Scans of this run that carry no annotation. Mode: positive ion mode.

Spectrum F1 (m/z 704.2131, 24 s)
vs (50-100%): 365.1053
s (20-50%): 362.0965
m (5-20%): 163.0597 325.1127 353.0918 366.1089 145.0494
w (0-5%): 272.0655 363.0983 343.1230 281.0699

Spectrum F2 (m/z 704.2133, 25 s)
vs (50-100%): 365.1051
s (20-50%): 362.0964
m (5-20%): 163.0602 366.1093 325.1118 353.0918 145.0488
w (0-5%): 272.0661 363.0985 281.0690

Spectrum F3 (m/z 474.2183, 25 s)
vs (50-100%): 132.1012
m (5-20%): 145.0494 86.0971 132.0754 134.0451 133.1040 133.0700 279.0330 103.0425 402.1656 214.0355
w (0-5%): 202.0457 262.0260 87.0595 365.1455 191.0379 321.0464 207.0101 226.0644 280.0417 230.1409 275.1697 355.1132 409.0716 344.0661 163.0615

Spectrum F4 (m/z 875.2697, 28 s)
vs (50-100%): 362.0968
m (5-20%): 533.1534 363.0995
w (0-5%): 353.0913 533.6513 364.0968

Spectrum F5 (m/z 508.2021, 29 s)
vs (50-100%): 120.0806 166.0851
s (20-50%): 365.1072
m (5-20%): 182.0360 131.0472
w (0-5%): 191.0396 362.1032 121.0798 163.0589 97.0281 264.0760 263.0630 145.0484 366.1073 186.0806 127.0356 149.0589 347.0934 272.0706 103.0525 242.0640 438.6555 166.1702 144.0670 261.0341

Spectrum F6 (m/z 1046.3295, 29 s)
vs (50-100%): 362.0962
s (20-50%): 533.1546
m (5-20%): 533.6555 365.1062 363.0975 534.1555
w (0-5%): 325.1118 343.1246 163.0586 364.0899

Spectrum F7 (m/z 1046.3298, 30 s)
vs (50-100%): 362.0964
s (20-50%): 533.1542 533.6548
m (5-20%): 365.1065 363.0965 325.1114 534.1595 163.0602
w (0-5%): 364.0933 534.6583 343.1206 366.1069

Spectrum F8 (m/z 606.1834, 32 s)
vs (50-100%): 362.0969
s (20-50%): 353.0923 435.1266 191.0366 264.0658
m (5-20%): 272.0616 281.0697 263.0550 255.0687 279.0332 182.0297 242.0498 365.1052 200.0433 363.0597 321.0502 426.1358 302.0708 200.0191 189.0065 290.1300 344.0870 219.0211 434.1143 274.0688
w (0-5%): 427.1151 177.0080 91.0340

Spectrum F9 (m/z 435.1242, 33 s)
vs (50-100%): 191.0380
s (20-50%): 182.0324 200.0405 279.0403 272.0624 321.0491 261.0363
m (5-20%): 362.0917 264.0628 98.9766 363.1032 219.0163 201.0061 263.0565 97.0283 234.0494 265.0764 177.0060 281.0667 353.0908 152.9783 173.0234 363.0701 280.0411 158.9930 131.0078 139.0112 236.0497

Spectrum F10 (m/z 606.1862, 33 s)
vs (50-100%): 362.0964
s (20-50%): 264.0674 353.0934 435.1225 272.0676
m (5-20%): 200.0468 344.0828 364.0974 263.0560 281.0664 279.0350 242.0530 321.0459 293.0651 191.0387 365.1088
w (0-5%): 483.0924 234.0551 399.0744 182.0275 381.0778 262.0821 363.1100 363.0718 184.1763 427.0749 436.1300 355.0892

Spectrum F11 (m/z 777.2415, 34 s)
vs (50-100%): 362.0951 435.1260
m (5-20%): 264.0693 436.1273 353.0893 433.0143 363.0992 435.0248 276.9995
w (0-5%): 379.0415 272.0637 281.0677 270.9683 397.0425 337.0226 435.1865 398.0760 333.0970 267.0387 302.2195 344.0835 325.1259 354.0892 702.7309 434.0179 487.1126 452.0612 483.1029

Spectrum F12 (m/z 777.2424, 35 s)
vs (50-100%): 362.0970 435.1251
m (5-20%): 436.1259 264.0666 353.0903 272.0626 397.0405 433.0217 435.0197 392.0429 363.0996 273.0710 281.0711
w (0-5%): 437.1213 345.0920 177.0204 441.0949 200.0415 483.1003 606.1693 279.0341 379.0308 354.0971 263.0712 280.0789 344.0852 182.0351 332.0788

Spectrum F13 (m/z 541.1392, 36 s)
vs (50-100%): 277.0003
s (20-50%): 379.0317 397.0406
m (5-20%): 337.0203 234.9879 288.9993 349.0244 271.0441 216.9801 163.0569 277.9994 380.0326 319.0088 274.9996 199.0369 201.0731 295.0179 281.0042 186.9650 145.0546 365.0943 296.0179 204.0966 457.0751 229.0161 251.0569 280.0023 109.0467

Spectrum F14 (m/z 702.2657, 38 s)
vs (50-100%): 362.0965
s (20-50%): 163.0605 353.0910
m (5-20%): 365.1052 325.1139 145.0499 272.0644 281.0715
w (0-5%): 363.1010 263.0594 164.0642 343.1216 91.0397 127.0405

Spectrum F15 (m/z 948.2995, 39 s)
vs (50-100%): 435.1259
s (20-50%): 362.0948
m (5-20%): 436.1233 606.1799 606.6843
w (0-5%): 607.1905 363.0972 548.0790 441.1041 452.1388 568.1866 607.0533 263.0592 444.0930 603.1879 353.0906

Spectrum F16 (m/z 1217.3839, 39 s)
vs (50-100%): 533.1538 362.0972
s (20-50%): 533.6597
m (5-20%): 534.1592 365.1038 363.0992 364.0926 876.2975 704.2152 366.1358
w (0-5%): 343.1224 325.1158 704.7219 163.0603 145.0478 534.6531 512.2117 360.1458 702.2298 707.2144 708.2585 432.0866

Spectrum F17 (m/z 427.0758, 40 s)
vs (50-100%): 279.0396 261.0312
s (20-50%): 219.0143 189.0037 280.0401
m (5-20%): 170.9946 207.0173 321.0480 262.0356 237.0276 161.0142 297.0546 185.0171 201.0040 195.0175 213.0080 159.0003 191.0419 174.0435 183.0040 307.0351 203.0209 195.0664 220.0267 221.9987 231.0140 177.0186 143.9446

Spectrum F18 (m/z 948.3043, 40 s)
vs (50-100%): 435.1262
s (20-50%): 362.0978
m (5-20%): 606.1832 436.1252 606.6862 426.1228 353.0848 437.1200
w (0-5%): 303.0400 321.0551 363.1150 607.1921 349.0893 365.1108 483.1140 262.1089 556.1663 406.1222 556.6698 389.0551 606.0929 608.1881 362.2023 564.6156 617.0866 629.1904 531.0364 702.7691

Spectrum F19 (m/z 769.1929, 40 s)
vs (50-100%): 483.1024 321.0487
s (20-50%): 427.0763 279.0370 603.1456
m (5-20%): 484.1017 261.0261 365.1064 428.0742 393.0710 622.0245 604.1542 367.0561 485.1019 381.0660 322.0548 245.0506
w (0-5%): 148.0575 623.0283 439.0615 445.0707 513.1041 753.1675 281.0376 430.0463 548.5657 366.1181 486.0054

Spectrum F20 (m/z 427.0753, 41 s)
vs (50-100%): 261.0263 279.0369
s (20-50%): 219.0191
m (5-20%): 170.9967 280.0465 195.0157 189.0031 179.0216 201.0097 177.0030 237.0307 185.0095 182.9939 255.0424 143.0005 231.0131 279.0786 108.0496 182.0293 202.0144 374.8475 212.0533
w (0-5%): 127.0370 203.0193 362.1157 189.0583 213.1207 98.9739

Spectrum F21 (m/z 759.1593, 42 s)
vs (50-100%): 483.1016 279.0374 321.0493 603.1418 417.0468
s (20-50%): 435.0542 436.0604 543.1265
m (5-20%): 484.1004 322.0518 604.1417 261.0263 437.0559 419.0490 365.1220 485.1064 362.1255 416.0367 453.0998 351.0534 460.5136 283.0219 139.0544 249.0266 283.0556 321.2125 359.0015 297.0555

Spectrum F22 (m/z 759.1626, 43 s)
vs (50-100%): 483.1021 321.0467 603.1428 435.0553 417.0497 279.0392
s (20-50%): 393.0689 419.0451
m (5-20%): 418.0467 261.0310 436.0658 544.1251 365.1035 543.1219 437.0634 384.0482 322.0518 434.9521 367.1128 333.0616 381.0920 504.1160 604.1440 329.0307 484.0972 258.9912 280.0428 287.0953

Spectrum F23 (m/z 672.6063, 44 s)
vs (50-100%): 362.0953
s (20-50%): 353.0912 272.0662 191.0393
m (5-20%): 200.0424 365.1092 290.0667 381.0597 281.0687 242.0562 321.0585 299.0184 483.0995 344.0931 263.0512 273.0613 182.0378 355.0916 445.0060 412.0431 480.0288 407.4608 227.0493 261.0278 332.0970 382.0121 410.0218 291.0117

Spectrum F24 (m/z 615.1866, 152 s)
vs (50-100%): 337.1036
s (20-50%): 338.1048
m (5-20%): 301.0738
w (0-5%): 512.5405 326.9468 407.9558 339.1195 365.4048 204.0432 448.8777 544.7461 279.0940 325.0193 340.1172 324.0919 390.3914 277.0116 298.9456 515.9238 409.9211 411.3201 324.0624 379.0276 595.0856 335.2251 412.9909 468.9912 444.0496

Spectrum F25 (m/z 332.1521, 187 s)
vs (50-100%): 149.0598
s (20-50%): 105.0319
m (5-20%): 150.0616 247.0787 295.1956 81.0701 312.2018 109.0996 252.8714 131.0060 311.8899 203.9466
w (0-5%): 310.9244 175.0314 215.9210 277.1543 153.0215 223.1071

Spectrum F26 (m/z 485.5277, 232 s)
vs (50-100%): 385.0486
s (20-50%): 367.0369 311.0806 349.0269 386.0543
m (5-20%): 173.0811 156.0768 156.0118 369.0449 312.0807 108.0451 370.0366 368.0397 387.0404 403.0612 388.0404 267.0480
w (0-5%): 334.0052 215.0204 245.1020 184.0376 349.0681 465.1454 355.0467 433.5287 265.0423 157.0705 158.0058

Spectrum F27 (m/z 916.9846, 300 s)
vs (50-100%): 226.1173 183.1476
s (20-50%): 211.1435 354.1793 197.1270 624.3779 226.1558 309.1562 261.1216 217.1360 507.2269 552.3195 444.2352
m (5-20%): 453.2450 640.3707 325.1916 873.5537 323.1696 511.2829 565.3100 243.1489 115.0865 396.2192 327.1676 101.0677 230.1191 315.2031 519.2653

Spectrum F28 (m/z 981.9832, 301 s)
vs (50-100%): 226.1191 183.1489 323.1703 211.1426
s (20-50%): 598.3041 327.1657 624.3683 729.4149 453.2542 309.1563 129.1019 946.5247 448.2254 436.2567 508.2300 511.2857 169.1382 197.1249
m (5-20%): 298.1796 101.0724 226.1585 354.1704 438.3140 905.4847 666.3670 110.0711 452.2937 466.2519

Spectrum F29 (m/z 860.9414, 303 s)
vs (50-100%): 226.1185 354.1797 211.1436
s (20-50%): 323.1727 129.1012 624.3704 183.1522 327.1696 110.0710 640.3745 511.2884 436.2587 198.1248 339.1994
m (5-20%): 217.1344 239.1176 507.2146 648.4433 615.3611 468.2148 286.1767 598.3077 205.1197 719.3826 596.3724 437.2562 227.1773 282.1843

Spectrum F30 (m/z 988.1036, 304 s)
vs (50-100%): 226.1191
s (20-50%): 183.1485 323.1702 640.3755 436.2549 211.1452 624.3670 354.1776 226.1537 697.3671 198.1243 511.2867
m (5-20%): 507.2257 640.8784 946.5325 753.4399 327.1659 862.4810 339.2022 533.3120 309.1606 626.3831 101.0708 484.7919 169.1330 453.2441 631.3755 298.1747

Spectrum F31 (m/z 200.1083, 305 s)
vs (50-100%): 109.0520
m (5-20%): 106.0639 168.0603 185.0850 107.0708 135.0330 154.9703 83.9256 170.0612 187.0278 108.0778
w (0-5%): 172.9522

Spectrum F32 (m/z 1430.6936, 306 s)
vs (50-100%): 226.1184
s (20-50%): 436.2548 511.2804 323.1731 211.1422 624.3708
m (5-20%): 227.1188 598.2981 470.2414 640.3871 183.1539 507.2169 325.1866 198.1231 1194.9186 408.2626 1133.6062 1059.6241 327.1630 324.2350 698.3775 388.1659 324.1705 641.8848 946.5256 339.2085 257.1220 697.3675

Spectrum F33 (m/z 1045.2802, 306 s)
vs (50-100%): 226.1191 183.1501
s (20-50%): 211.1427 436.2577 323.1745 625.3685 511.2953
m (5-20%): 327.1619 197.1253 198.1275 470.2449 199.1234 268.1651 309.1564 322.1724 169.1329 565.3150 453.2446 388.1725 527.3134 697.3661 784.9420 578.3014 101.0691 227.1297 372.1599 126.0533 508.2215

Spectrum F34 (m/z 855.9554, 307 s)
vs (50-100%): 226.1189 183.1472
s (20-50%): 211.1422 323.1704 110.0710 354.1736 226.1531 640.3678 511.2917 198.1227
m (5-20%): 197.1292 339.2020 697.3733 470.2436 753.4449 217.1318 598.2968 436.2531 212.1441 624.3724 663.4175 698.3705 626.3788 325.1858 484.7927 444.2372 507.2204 574.8367

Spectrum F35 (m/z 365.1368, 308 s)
vs (50-100%): 237.0990
m (5-20%): 219.0941 201.0761 238.1045 183.0741 239.1066
w (0-5%): 146.9957 237.0661 261.1121 116.9969 279.1214 321.1347 255.1185 201.0122 178.8810 163.9448 249.9533 282.9642 150.9963 207.0156 245.1017 230.9481 260.9849 256.1241 341.0572 155.0365 165.0161 163.0226

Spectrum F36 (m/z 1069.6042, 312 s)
vs (50-100%): 226.1185
s (20-50%): 640.3828 211.1461 183.1514 436.2552 354.1816 624.3641 323.1712 198.1228 598.3001 226.1528 862.4730 184.1502 507.2183 946.5443 1059.6240 115.0911 640.8847
m (5-20%): 252.1063 511.2858 257.1233 444.2364 227.1241 697.3735 437.2563 470.2484 663.4165 339.1997

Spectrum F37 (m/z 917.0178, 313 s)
vs (50-100%): 226.1182 183.1482 211.1447
s (20-50%): 354.1745 323.1696 327.1637 110.0703 470.2491 198.1218 268.1241 511.2815 324.2321 101.0701 325.1844 624.3704 598.3027 626.4045 663.4235 115.0843 448.2311 507.2293 169.1332 640.3638 625.3710
m (5-20%): 697.3613 217.1321 339.2052 327.1999

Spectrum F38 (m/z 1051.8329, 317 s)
vs (50-100%): 226.1186 211.1440
s (20-50%): 183.1475 169.1386 410.2390
m (5-20%): 110.0721 448.2348 889.5432 282.1760 212.1078 422.2384 624.3757 198.1226 426.2297 453.2480 203.1190 511.2897 323.1717 354.1726 436.2509 697.3649 325.1879 572.8248 200.1387 367.2379 245.1312 712.4011 342.1864

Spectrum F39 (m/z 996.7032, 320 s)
vs (50-100%): 226.1189 183.1491
s (20-50%): 453.2435 211.1436 198.1229
m (5-20%): 226.1583 355.1745 381.2144 323.1687 354.1846 200.1342 340.1685 365.2094 129.1038 911.5091 199.1430 120.0823 268.1623 282.1865 169.1307 110.0717 697.3652 207.1129 422.2331 425.2410 261.1281 379.2399 410.2365

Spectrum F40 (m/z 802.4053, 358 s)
vs (50-100%): 337.2713 556.3028
s (20-50%): 557.3028 538.2951
m (5-20%): 338.2782 604.3283 152.0706 586.3088 220.0349 184.0757 357.1867 188.0905 784.3794 587.3065 728.9133 124.9958
w (0-5%): 145.0551 356.1218 346.9913 494.4797 622.3362 455.8573 319.1929 555.1265 134.0570 304.0777 388.9897 422.2535

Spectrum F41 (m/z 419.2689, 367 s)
vs (50-100%): 265.1325 247.1220
m (5-20%): 229.1121 283.1428 211.0999 266.1359
w (0-5%): 212.1015 419.2713 401.2522 248.1289 267.1389

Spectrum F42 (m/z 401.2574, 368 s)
vs (50-100%): 265.1314 247.1215
m (5-20%): 249.1545 283.1440 266.1382 229.1122 211.1019 248.1216 247.0811 267.1387
w (0-5%): 309.1751 265.1947 359.2413 263.1534 312.0783 128.9854 251.1246 371.0823 190.0648 245.0645 231.1043 399.1460 360.2065 270.1277 167.0187 213.0907 135.0032 271.0893

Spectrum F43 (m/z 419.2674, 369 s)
vs (50-100%): 265.1340 247.1209
m (5-20%): 283.1408 211.1019 266.1366 229.1089
w (0-5%): 345.1945 419.2715 248.1216 212.1185 105.0705 208.9731 294.1156 401.2473 225.0162 193.0075 169.0187 403.2627 98.9773 197.0547 393.0056 153.0043 321.0836 285.0770 417.2614 333.1464 196.9478 211.0533

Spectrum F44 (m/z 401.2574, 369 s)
vs (50-100%): 265.1336 247.1225
s (20-50%): 229.1076 211.0995
m (5-20%): 266.1399 249.1585 304.0025 240.0925 188.0789 205.0744 147.0485 385.2296 181.9740 212.9579 347.0899 229.0707 231.0926 309.1751 159.0379 228.9612 336.9604 192.1029 247.9374 264.2609 267.0939 145.0957 177.0069 246.9944

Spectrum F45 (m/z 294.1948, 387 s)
vs (50-100%): 275.1533
s (20-50%): 257.1404 167.0224 131.0018 149.0123 276.1551
m (5-20%): 239.1322 223.0475 185.0341 257.2066 112.0256 258.2173 109.0995
w (0-5%): 98.9755 115.0051 100.9898 171.0101 183.1803 258.1452 121.0338 271.1559 205.0341 275.3403 147.1257 125.0618 179.0276 292.3011 141.0201

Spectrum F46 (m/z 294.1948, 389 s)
vs (50-100%): 275.1517 167.0219
s (20-50%): 149.0121 257.1404 131.0010 239.1316 223.0476
m (5-20%): 276.1567 257.2149 112.0293 183.1754 132.0041 95.0856 100.9908 112.9938 153.0058
w (0-5%): 98.9797 271.1024 241.1361 110.1009 145.0147 157.0509 168.0205 240.1364 274.9447 103.0215 72.9605 219.1830

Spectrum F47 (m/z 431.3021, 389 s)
vs (50-100%): 275.1533 167.0216 349.1877 223.0490 293.1628 149.0130
s (20-50%): 331.1797 131.0002 257.1438 112.0274 294.1949 203.1086 239.1305
m (5-20%): 183.1735 276.1615 109.1049 279.1544 294.1669 112.9904 185.0343 294.6942 332.1852 351.1899 212.1188 95.0835 175.0292 345.1907 150.0236

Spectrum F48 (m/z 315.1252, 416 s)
vs (50-100%): 275.1527 293.1625
s (20-50%): 239.1309 257.1417
m (5-20%): 311.1716 149.0606 105.0332 291.1276 294.1650 240.1352 271.1258 223.0401 271.0924 269.0809 148.1286 187.1084
w (0-5%): 105.0503 133.9790 174.9828 260.1759 133.1010 171.9765 230.1319 279.2112 201.0214 253.0952 266.9983 255.1067

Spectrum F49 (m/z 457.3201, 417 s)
vs (50-100%): 275.1525
s (20-50%): 293.1625 257.1424
m (5-20%): 239.1319 276.1562 277.1851 311.1735 294.1662
w (0-5%): 258.1455

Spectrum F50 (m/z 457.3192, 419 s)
vs (50-100%): 275.1532
s (20-50%): 293.1620 257.1422
m (5-20%): 239.1324 276.1574 311.1750 294.1632
w (0-5%): 258.1430 277.1870 277.1536

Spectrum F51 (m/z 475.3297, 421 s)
vs (50-100%): 275.1531
s (20-50%): 293.1621 257.1430
m (5-20%): 239.1329 276.1565 311.1696 294.1697
w (0-5%): 258.1517 277.1470 278.1596 260.0597 267.0475 378.2821 395.2356 315.0401 293.1251 224.0696 447.1568 293.3195 190.9653 400.9443 275.2570 143.0837 419.2085 156.9331 183.1750 435.2241 288.8309

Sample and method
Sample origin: Homo sapiens
MS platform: maXis
This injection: method: positive ESI, C18 RP-UPLC, maXis Impact, 5 uL injection; clinical group: healthy; extract: methanol-water (4:1); material: breast milk
Keywords: breast milk, GNPS, SEED CMI
